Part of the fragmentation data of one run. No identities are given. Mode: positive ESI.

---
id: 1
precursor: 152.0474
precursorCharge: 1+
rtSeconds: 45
peak_mz: [83.0145, 86.9927, 87.9934, 92.9496, 100.0245, 101.0251, 105.0033, 106.0040, 110.0600, 111.0095, 119.0359, 124.0149, 128.0193, 129.0202, 146.0296, 147.0312, 152.0473]
rel: [36, 28, 59, 29, 61, 202, 35, 125, 21, 36, 72, 24, 83, 473, 24, 94, 1000]

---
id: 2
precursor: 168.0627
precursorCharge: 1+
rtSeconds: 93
peak_mz: [80.9451, 84.9597, 85.9630, 89.0597, 98.0600, 98.9557, 102.9701, 103.9730, 109.0284, 116.9660, 120.9806, 122.0594, 126.0546, 126.9720, 139.9819, 140.0704, 144.9612, 154.9693, 168.0637]
rel: [39, 1000, 177, 42, 30, 32, 198, 39, 46, 576, 121, 42, 202, 46, 412, 44, 109, 34, 418]

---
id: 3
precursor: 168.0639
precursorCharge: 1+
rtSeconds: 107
peak_mz: [80.9452, 84.9598, 85.9632, 89.0598, 94.0648, 102.9702, 105.9626, 109.0285, 116.9662, 120.9812, 122.0598, 126.0547, 127.0393, 131.9531, 139.9820, 140.0711, 144.9604, 144.9822, 150.0546, 150.0915, 154.9692, 157.9267, 158.9606, 166.0094, 168.0641]
rel: [58, 820, 156, 72, 40, 200, 32, 44, 1000, 46, 43, 241, 40, 55, 625, 39, 152, 39, 50, 36, 52, 30, 49, 37, 375]

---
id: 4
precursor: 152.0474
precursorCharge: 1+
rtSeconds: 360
peak_mz: [78.9991, 84.9594, 88.0043, 96.9952, 97.0095, 100.0139, 101.0256, 110.0599, 111.0199, 115.9642, 116.9719, 124.0752, 124.0840, 128.0198, 129.0202, 133.9745, 134.0598, 138.9800, 152.0471]
rel: [9, 7, 156, 28, 88, 9, 7, 21, 8, 38, 7, 8, 9, 5, 22, 18, 9, 20, 1000]

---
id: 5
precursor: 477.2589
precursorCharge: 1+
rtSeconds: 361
peak_mz: [86.0965, 219.1014, 237.1117, 237.8856, 275.1607, 276.1596, 294.1697, 408.7253, 414.1936, 420.2313, 432.2049, 467.3419, 477.2627]
rel: [70, 19, 18, 17, 18, 39, 164, 24, 59, 17, 516, 16, 1000]

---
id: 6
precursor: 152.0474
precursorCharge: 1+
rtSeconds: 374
peak_mz: [78.9989, 79.0180, 84.9597, 88.0043, 88.0231, 96.9951, 97.0096, 100.0143, 101.0252, 102.9700, 107.0492, 110.0597, 111.0203, 115.9641, 116.9719, 124.0755, 124.0840, 129.0205, 133.9748, 134.0596, 138.9797, 152.0471]
rel: [20, 25, 13, 379, 57, 59, 229, 40, 21, 11, 14, 97, 47, 124, 25, 47, 13, 50, 107, 21, 65, 1000]

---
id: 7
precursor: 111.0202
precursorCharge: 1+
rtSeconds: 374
peak_mz: [79.0181, 88.0043, 88.0232, 97.0096]
rel: [307, 1000, 162, 489]

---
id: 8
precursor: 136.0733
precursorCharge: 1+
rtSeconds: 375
peak_mz: [76.9331, 81.0568, 86.9732, 90.9476, 91.0540, 113.0457, 114.0911, 115.0467, 116.9714, 117.9592, 118.9674, 124.0522, 125.9611, 126.9554, 136.0732]
rel: [19, 9, 17, 24, 42, 10, 11, 100, 53, 44, 24, 92, 12, 112, 1000]

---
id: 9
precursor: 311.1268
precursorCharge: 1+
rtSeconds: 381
peak_mz: [84.9598, 188.0594, 198.0436, 216.0546, 234.0649, 311.1265]
rel: [154, 100, 146, 1000, 202, 55]

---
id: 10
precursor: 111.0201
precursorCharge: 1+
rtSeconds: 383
peak_mz: [79.0181, 88.0043, 88.0231, 97.0096]
rel: [338, 1000, 187, 508]

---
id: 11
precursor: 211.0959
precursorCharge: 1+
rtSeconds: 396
peak_mz: [84.9597, 85.0651, 86.0970, 93.0697, 95.0492, 95.0857, 97.0650, 98.0598, 99.0440, 105.0335, 109.0648, 109.1013, 111.0805, 119.0853, 121.0651, 133.1011, 135.0806, 137.0963, 147.1163, 149.0598, 151.0751, 151.1116, 153.0086, 153.0906, 165.0908, 169.1223, 175.1122, 187.9168, 193.0849, 193.1220, 205.9271, 211.0934]
rel: [47, 70, 41, 78, 183, 95, 41, 46, 612, 541, 265, 99, 54, 102, 46, 217, 88, 45, 59, 1000, 74, 95, 41, 98, 76, 104, 190, 68, 63, 72, 87, 577]

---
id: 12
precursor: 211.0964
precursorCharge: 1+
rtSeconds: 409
peak_mz: [79.0546, 80.9478, 81.0697, 83.0487, 91.0544, 93.0697, 95.0492, 95.0854, 99.0442, 102.8602, 105.0337, 105.0698, 107.0853, 109.0647, 109.1009, 111.0801, 119.0855, 123.0797, 133.1010, 135.0802, 147.0797, 147.1163, 149.0597, 151.0753, 151.1118, 153.0909, 165.0066, 165.0906, 167.0712, 169.1224, 175.1118, 193.0849, 193.1219, 211.0936]
rel: [47, 84, 78, 49, 49, 97, 658, 100, 936, 48, 581, 88, 103, 265, 182, 70, 69, 88, 260, 243, 105, 70, 1000, 262, 203, 312, 52, 92, 51, 334, 66, 115, 223, 651]

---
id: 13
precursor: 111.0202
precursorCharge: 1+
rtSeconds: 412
peak_mz: [79.0180, 88.0043, 88.0231, 97.0095]
rel: [227, 1000, 132, 539]

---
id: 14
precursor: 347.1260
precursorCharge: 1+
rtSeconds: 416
peak_mz: [138.0552, 182.0809, 196.9196, 214.9315, 223.9432, 226.0863, 240.9786, 241.0967, 258.1114, 263.9387, 267.1112, 268.0958, 269.0924, 281.9491, 283.1064, 287.1014, 301.1179, 311.1018, 319.1280, 329.1138, 347.1235]
rel: [78, 101, 84, 50, 82, 179, 55, 258, 62, 73, 55, 60, 44, 87, 71, 302, 270, 185, 77, 76, 1000]

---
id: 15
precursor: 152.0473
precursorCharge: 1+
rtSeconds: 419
peak_mz: [88.0043, 88.0231, 97.0095, 100.0137, 110.0601, 111.0201, 115.9640, 116.9720, 129.0203, 133.9745, 138.9801, 152.0473]
rel: [399, 72, 226, 31, 22, 41, 139, 24, 36, 77, 55, 1000]

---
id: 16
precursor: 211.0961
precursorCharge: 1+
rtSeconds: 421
peak_mz: [80.9477, 81.0699, 85.0648, 93.0700, 95.0491, 95.0855, 97.0652, 99.0439, 105.0336, 105.0701, 107.0849, 109.0646, 109.1009, 111.0800, 119.0853, 123.0813, 133.1010, 135.0803, 137.0961, 147.0805, 149.0597, 151.0747, 151.1115, 153.0905, 165.0910, 165.1277, 175.1118, 193.1226, 198.8809, 201.0370, 211.0942]
rel: [64, 60, 52, 53, 206, 107, 57, 392, 684, 94, 58, 218, 78, 60, 112, 51, 251, 104, 68, 86, 1000, 233, 80, 77, 271, 52, 189, 84, 48, 47, 919]

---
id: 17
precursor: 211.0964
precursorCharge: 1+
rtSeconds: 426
peak_mz: [79.0544, 80.9480, 81.0701, 91.0542, 93.0701, 95.0491, 95.0855, 97.0649, 99.0442, 105.0336, 105.0699, 107.0857, 109.0649, 109.1013, 111.0802, 113.0593, 119.0855, 123.0810, 125.0596, 133.0652, 133.1014, 135.0804, 137.0598, 138.1187, 147.0808, 147.1166, 149.0598, 151.0735, 151.1124, 153.0542, 153.0911, 165.0908, 175.1116, 193.0854, 193.1227, 211.0939]
rel: [55, 81, 62, 49, 91, 193, 171, 54, 466, 538, 77, 71, 261, 90, 75, 47, 67, 167, 56, 67, 255, 94, 252, 43, 49, 85, 1000, 53, 103, 42, 338, 88, 176, 82, 161, 865]

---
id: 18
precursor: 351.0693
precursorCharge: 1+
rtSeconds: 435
peak_mz: [173.0947, 187.0976, 205.0845, 228.1247, 287.1069, 351.0693]
rel: [382, 16, 440, 19, 42, 1000]

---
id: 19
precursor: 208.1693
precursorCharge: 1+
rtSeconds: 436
peak_mz: [84.9598, 102.9702, 120.9809, 125.9862, 143.9968, 149.0598, 162.0068, 208.1696]
rel: [833, 163, 61, 121, 341, 32, 29, 1000]

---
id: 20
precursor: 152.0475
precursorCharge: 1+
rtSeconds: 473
peak_mz: [78.9990, 79.0180, 88.0042, 88.0230, 97.0095, 100.0140, 111.0201, 115.9641, 116.9720, 129.0201, 133.9745, 137.0470, 138.9799, 152.0473]
rel: [46, 42, 697, 96, 412, 59, 108, 200, 28, 27, 103, 64, 91, 1000]

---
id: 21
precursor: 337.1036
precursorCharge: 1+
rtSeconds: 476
peak_mz: [101.0597, 118.0862, 219.1744, 220.1779, 337.1042]
rel: [18, 77, 196, 549, 1000]

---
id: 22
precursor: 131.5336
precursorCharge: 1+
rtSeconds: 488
peak_mz: [79.0180, 86.0965, 88.0043, 88.0231, 97.0095, 99.0033, 115.9641, 116.9719, 122.0192, 125.9609]
rel: [46, 46, 1000, 157, 532, 36, 295, 66, 72, 35]

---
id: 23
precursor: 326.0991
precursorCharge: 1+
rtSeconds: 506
peak_mz: [87.0917, 211.0965, 240.2321, 285.2892]
rel: [45, 1000, 373, 106]

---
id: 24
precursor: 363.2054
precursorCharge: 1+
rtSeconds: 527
peak_mz: [111.0544, 166.0854, 317.2593, 345.2553]
rel: [165, 249, 1000, 243]

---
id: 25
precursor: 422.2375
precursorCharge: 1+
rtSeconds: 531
peak_mz: [83.0493, 125.9420, 140.0690, 155.0698, 169.0856, 179.1640, 219.1741, 220.1783, 404.2793]
rel: [185, 165, 199, 206, 166, 163, 1000, 949, 195]

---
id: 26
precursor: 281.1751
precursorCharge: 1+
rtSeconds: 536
peak_mz: [81.0701, 95.0492, 95.0854, 97.0645, 99.0438, 105.0695, 107.0856, 109.0649, 109.1012, 111.0807, 119.0855, 123.0803, 125.0959, 133.0646, 133.1011, 135.0803, 139.0749, 165.0904, 203.1428, 221.1531, 234.9598, 245.1532, 245.2266, 263.1635, 281.1721]
rel: [201, 108, 119, 74, 89, 57, 89, 401, 246, 53, 57, 60, 70, 300, 107, 72, 58, 57, 91, 64, 64, 75, 75, 130, 1000]

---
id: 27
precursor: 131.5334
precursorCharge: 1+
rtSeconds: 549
peak_mz: [79.0179, 86.0965, 88.0043, 97.0095, 106.0148, 115.9640, 116.9720, 122.0193]
rel: [33, 43, 1000, 505, 31, 316, 70, 40]

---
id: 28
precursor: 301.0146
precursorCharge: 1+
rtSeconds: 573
peak_mz: [185.0820, 186.0899, 204.0322, 221.0589]
rel: [106, 276, 83, 1000]

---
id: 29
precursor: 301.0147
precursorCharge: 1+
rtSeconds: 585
peak_mz: [185.0822, 186.0899, 204.0323, 221.0590, 301.0149]
rel: [109, 287, 95, 1000, 31]

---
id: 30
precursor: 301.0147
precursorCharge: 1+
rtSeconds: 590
peak_mz: [185.0822, 186.0900, 204.0324, 221.0590]
rel: [115, 290, 86, 1000]

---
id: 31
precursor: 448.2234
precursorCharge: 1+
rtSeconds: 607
peak_mz: [81.0337, 133.0648, 151.0753, 155.0703, 279.1223, 297.1326]
rel: [43, 1000, 38, 182, 75, 267]

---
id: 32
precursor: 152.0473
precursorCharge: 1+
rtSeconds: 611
peak_mz: [78.9989, 79.0181, 88.0043, 97.0095, 100.0142, 106.0147, 111.0202, 115.9640, 116.9721, 133.9746, 138.9799, 152.0473]
rel: [50, 22, 729, 400, 76, 23, 166, 209, 37, 126, 89, 1000]

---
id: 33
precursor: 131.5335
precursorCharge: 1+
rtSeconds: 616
peak_mz: [86.0965, 88.0043, 97.0095, 106.0147, 111.0201, 115.9640, 116.9720]
rel: [38, 1000, 523, 32, 30, 321, 67]

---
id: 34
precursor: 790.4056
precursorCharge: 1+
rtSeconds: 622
peak_mz: [83.0493, 175.0155, 184.0734, 231.0782, 275.0675, 331.1302, 387.1932]
rel: [49, 184, 31, 54, 87, 1000, 923]

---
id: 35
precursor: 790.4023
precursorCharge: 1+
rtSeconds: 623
peak_mz: [86.0963, 175.0154, 184.0735, 275.0681, 331.1301, 331.1696, 387.1930]
rel: [42, 190, 601, 83, 1000, 41, 912]

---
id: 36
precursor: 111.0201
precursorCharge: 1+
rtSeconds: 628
peak_mz: [88.0042, 97.0095]
rel: [1000, 522]

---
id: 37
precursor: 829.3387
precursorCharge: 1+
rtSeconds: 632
peak_mz: [138.8286, 184.0734, 195.0625, 209.0779, 227.0892, 255.8396, 281.0988, 292.1282, 295.1155, 313.1272, 367.1356, 399.1615, 453.1750, 467.1910, 485.1983, 539.2150, 569.4219, 625.2482, 829.3478]
rel: [26, 146, 395, 33, 58, 25, 576, 26, 39, 100, 285, 43, 192, 49, 38, 30, 33, 49, 1000]

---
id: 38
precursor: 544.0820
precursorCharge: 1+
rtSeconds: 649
peak_mz: [91.0574, 93.0365, 418.9967, 475.0031, 491.0352, 493.0139]
rel: [1000, 38, 45, 504, 444, 62]

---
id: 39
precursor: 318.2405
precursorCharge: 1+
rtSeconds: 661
peak_mz: [95.0853, 206.1172, 221.0581, 262.1799, 262.2081, 272.2075, 273.1375, 318.2402]
rel: [9, 142, 10, 147, 5, 10, 10, 1000]

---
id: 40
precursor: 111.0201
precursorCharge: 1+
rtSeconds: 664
peak_mz: [87.0042, 88.0043, 97.0095]
rel: [32, 1000, 561]
